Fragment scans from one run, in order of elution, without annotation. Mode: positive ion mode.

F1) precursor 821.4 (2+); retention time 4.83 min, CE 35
mz,intensity
379.1,112
396.2,145
478.3,177
577.4,121
648.5,130
668.2,256
668.8,346
673.7,133
677.0,279
682.6,823
690.7,146
693.3,111
693.9,115
724.9,198
730.3,132
733.6,309
739.1,406
747.3,108
791.3,114
799.2,247
804.2,659
805.1,145
812.7,999
813.5,205
962.5,130
1059.4,123
1070.4,120
1133.6,320
1134.6,200
1169.5,492
1170.5,219
1226.5,368
1227.7,268
1246.6,370
1247.7,211
1363.5,106

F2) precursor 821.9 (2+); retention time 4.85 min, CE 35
mz,intensity
396.2,130
478.3,240
648.3,136
668.3,290
668.9,250
673.8,206
677.0,283
680.5,135
682.3,470
683.0,311
690.9,269
693.6,126
702.0,164
724.8,121
725.5,244
733.7,299
738.8,225
739.5,219
747.6,129
791.7,152
799.1,300
800.0,121
804.0,330
804.7,465
812.7,999
813.6,354
962.4,183
1070.5,129
1133.5,306
1134.5,126
1169.5,347
1170.5,212
1226.6,381
1227.7,230
1246.7,364
1247.7,220

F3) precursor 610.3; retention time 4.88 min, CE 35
mz,intensity
195.1,140
236.2,77
365.2,84
366.2,72
368.2,86
369.2,40
397.3,678
398.3,431
436.1,129
437.2,73
448.2,999
449.2,575
577.2,120
578.3,148
592.3,42

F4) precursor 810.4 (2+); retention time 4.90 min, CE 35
mz,intensity
666.0,133
680.0,539
722.6,141
727.9,50
736.5,999
787.9,136
788.5,36
792.9,48
793.6,56
994.4,52
1065.5,78
1164.5,189
1165.6,86
1221.5,70
1222.7,39

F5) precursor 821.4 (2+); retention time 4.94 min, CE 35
mz,intensity
396.3,142
478.3,152
577.3,101
583.3,112
648.5,141
660.5,107
668.3,257
669.0,314
677.1,204
680.2,99
682.5,783
691.2,199
693.3,114
701.9,134
725.6,120
733.6,271
739.0,361
748.2,111
791.4,104
799.1,282
804.2,412
805.0,233
812.7,999
813.4,325
1070.3,126
1133.6,299
1134.6,114
1141.6,131
1169.5,300
1170.6,228
1226.5,341
1227.5,223
1228.6,113
1246.6,268
1247.6,191
1363.7,110

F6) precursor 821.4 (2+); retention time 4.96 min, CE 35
mz,intensity
396.2,160
421.3,126
478.2,203
577.4,152
583.4,121
648.4,152
660.5,121
668.5,594
669.9,87
677.2,249
682.5,632
690.9,91
701.8,166
725.4,115
730.0,124
733.6,212
739.0,463
747.6,115
791.5,107
799.2,267
803.7,193
804.5,562
812.7,999
962.5,178
1042.4,87
1070.4,116
1071.4,81
1133.6,287
1134.6,130
1141.6,90
1169.5,366
1170.6,150
1226.5,418
1227.5,180
1246.6,307
1247.6,117

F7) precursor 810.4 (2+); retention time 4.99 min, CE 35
mz,intensity
666.0,147
680.0,490
722.6,136
727.8,63
736.5,999
788.0,187
793.2,85
994.4,43
1065.5,75
1164.5,165
1165.7,70
1221.6,106
1222.6,40

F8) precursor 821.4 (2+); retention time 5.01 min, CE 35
mz,intensity
478.2,246
577.3,195
583.5,167
648.3,236
660.1,180
668.5,668
673.8,205
677.0,312
682.3,548
682.9,287
691.0,230
693.4,113
701.9,218
725.0,283
730.2,130
733.6,326
739.0,417
747.5,127
799.2,447
804.2,870
805.0,205
812.7,999
813.6,152
962.4,221
1059.5,132
1070.4,124
1133.5,331
1134.6,129
1141.5,162
1169.5,391
1170.6,225
1226.5,527
1227.6,241
1246.6,471
1247.6,174
1363.6,129

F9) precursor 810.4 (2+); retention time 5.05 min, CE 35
mz,intensity
666.0,152
680.0,500
722.6,155
728.0,39
736.5,999
787.8,118
788.5,57
793.1,86
994.5,43
1065.5,79
1164.6,205
1165.6,70
1221.5,82
1222.6,33

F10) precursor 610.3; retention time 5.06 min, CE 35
mz,intensity
195.1,145
236.2,69
365.2,105
366.2,50
368.2,110
369.3,32
397.3,863
398.3,299
436.2,128
437.2,45
448.3,999
449.3,349
577.3,189
578.3,103
592.3,33

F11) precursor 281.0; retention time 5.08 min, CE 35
mz,intensity
239.9,999
257.7,48

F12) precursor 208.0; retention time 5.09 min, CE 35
mz,intensity
148.3,43
150.9,39
152.1,37
162.2,80
164.0,36
166.5,163
167.2,999
180.1,106
185.0,181
190.1,280

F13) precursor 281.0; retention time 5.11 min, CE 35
mz,intensity
239.8,999
257.8,34

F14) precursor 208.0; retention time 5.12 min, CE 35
mz,intensity
148.3,75
149.1,101
150.4,51
152.1,43
162.1,80
164.1,97
166.2,59
167.1,999
180.1,114
185.0,294
190.1,378

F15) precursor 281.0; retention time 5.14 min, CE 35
mz,intensity
239.9,999
257.6,53

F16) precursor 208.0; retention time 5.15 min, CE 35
mz,intensity
110.1,46
138.0,37
148.6,34
149.2,41
152.0,46
152.9,38
162.1,131
164.1,139
167.1,999
180.1,97
185.1,212
187.2,103
190.0,341
195.8,65

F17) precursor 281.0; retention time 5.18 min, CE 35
mz,intensity
183.1,42
235.1,46
239.9,999
257.9,46

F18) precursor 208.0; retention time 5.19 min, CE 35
mz,intensity
148.2,38
149.1,46
151.0,46
162.2,63
164.0,117
166.0,74
167.1,999
180.0,54
185.0,219
187.0,119
190.0,235
195.8,85

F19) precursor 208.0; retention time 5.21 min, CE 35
mz,intensity
85.0,35
110.0,47
149.1,82
152.0,40
162.2,54
164.1,113
165.0,34
166.0,47
167.0,999
168.1,45
180.1,86
185.0,252
186.9,96
187.5,54
190.1,292
194.0,61
195.8,40
196.5,60
198.4,41
204.8,40

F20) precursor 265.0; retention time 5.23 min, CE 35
mz,intensity
223.9,999
241.8,209

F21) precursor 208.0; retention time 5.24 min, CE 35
mz,intensity
110.0,52
148.1,41
149.1,53
151.1,59
152.2,63
162.2,120
164.1,212
166.0,39
167.0,999
168.0,56
176.2,42
178.0,57
180.0,142
185.1,222
187.1,351
188.1,75
190.1,367
196.1,104
197.0,72
198.2,31
200.0,36
202.8,33
207.9,45

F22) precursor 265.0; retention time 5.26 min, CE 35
mz,intensity
223.9,999
241.8,201

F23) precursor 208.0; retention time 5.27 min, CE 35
mz,intensity
110.1,34
122.1,35
127.8,34
144.2,40
146.3,30
148.1,144
149.1,41
151.0,39
152.2,74
162.1,80
164.2,155
165.0,36
166.0,116
167.0,999
168.0,100
172.3,41
177.3,59
180.1,97
185.0,166
187.1,665
188.1,67
190.1,459
193.4,41
195.7,276
196.7,91
198.7,82
205.7,45

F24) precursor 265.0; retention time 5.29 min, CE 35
mz,intensity
223.9,999
241.7,219

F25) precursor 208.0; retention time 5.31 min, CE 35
mz,intensity
85.0,44
110.1,48
121.1,36
126.1,54
127.9,120
133.2,34
137.6,40
145.2,76
146.1,78
147.4,123
148.2,196
149.0,67
151.1,77
152.0,154
160.2,49
162.1,178
164.0,102
166.0,221
167.0,999
168.0,208
169.0,71
172.2,55
173.1,35
175.2,55
176.1,77
177.1,148
178.1,66
180.2,152
184.9,269
186.9,775
187.5,286
190.0,837
195.3,250
196.1,286
204.7,71
208.0,36

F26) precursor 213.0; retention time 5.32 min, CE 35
mz,intensity
85.0,429
99.1,42
110.2,82
115.2,59
127.2,40
133.1,128
149.0,673
150.9,33
154.2,104
155.0,147
167.0,765
169.1,425
171.2,163
172.1,197
173.2,81
177.2,72
181.1,349
182.1,60
183.1,291
184.6,70
185.2,106
189.1,56
191.1,127
192.2,971
192.9,347
193.6,40
195.0,999
198.2,59
199.1,35
200.3,89
201.1,855
202.1,143
203.8,63
204.9,62
210.0,149
210.9,64

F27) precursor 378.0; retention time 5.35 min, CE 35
mz,intensity
310.0,999

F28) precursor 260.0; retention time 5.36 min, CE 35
mz,intensity
213.1,58
214.1,45
218.8,999
220.0,49
229.1,64
231.2,48
232.2,35
236.7,64
239.0,354
240.0,49
242.2,434
247.7,205
248.7,53
251.8,59
256.9,58
257.9,36

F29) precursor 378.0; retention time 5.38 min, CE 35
mz,intensity
310.0,999

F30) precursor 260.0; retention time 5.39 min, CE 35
mz,intensity
180.0,85
180.9,42
203.0,59
210.8,156
213.1,57
214.2,113
218.9,470
220.6,186
227.2,54
229.6,170
231.2,78
236.8,72
238.2,140
238.9,585
239.7,175
242.2,999
243.0,136
244.9,46
246.5,86
247.9,234
248.7,175
250.5,37
251.6,113
256.6,75
257.9,70

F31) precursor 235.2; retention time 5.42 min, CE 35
mz,intensity
86.1,999

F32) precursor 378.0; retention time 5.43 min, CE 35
mz,intensity
310.0,999

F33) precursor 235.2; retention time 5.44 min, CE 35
mz,intensity
86.1,999

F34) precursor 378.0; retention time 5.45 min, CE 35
mz,intensity
310.0,999

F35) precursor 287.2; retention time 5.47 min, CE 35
mz,intensity
175.3,42
177.3,104
199.2,37
212.9,999
215.2,38
227.2,50
243.1,153
245.9,166
251.0,61
269.2,50

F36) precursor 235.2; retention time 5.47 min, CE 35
mz,intensity
86.1,999

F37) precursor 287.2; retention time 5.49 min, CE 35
mz,intensity
157.2,39
212.9,999
243.1,52
269.1,79

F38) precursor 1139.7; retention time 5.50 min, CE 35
mz,intensity
1010.5,42
1081.6,999
1121.6,388

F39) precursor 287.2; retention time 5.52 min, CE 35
mz,intensity
125.1,38
186.1,200
213.0,999
214.3,34
241.2,157
243.2,93
259.3,70
269.3,91

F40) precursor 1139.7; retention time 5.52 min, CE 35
mz,intensity
1010.5,41
1053.6,33
1081.6,999
1121.6,405

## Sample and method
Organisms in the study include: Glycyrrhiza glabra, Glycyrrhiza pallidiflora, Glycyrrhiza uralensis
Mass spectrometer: LTQ-FT (Thermo Fisher Scientific)
Sample: isolate: KDRI2022_SE34_GP0001; organism: Glycyrrhiza pallidiflora; tissue: leaf
Project: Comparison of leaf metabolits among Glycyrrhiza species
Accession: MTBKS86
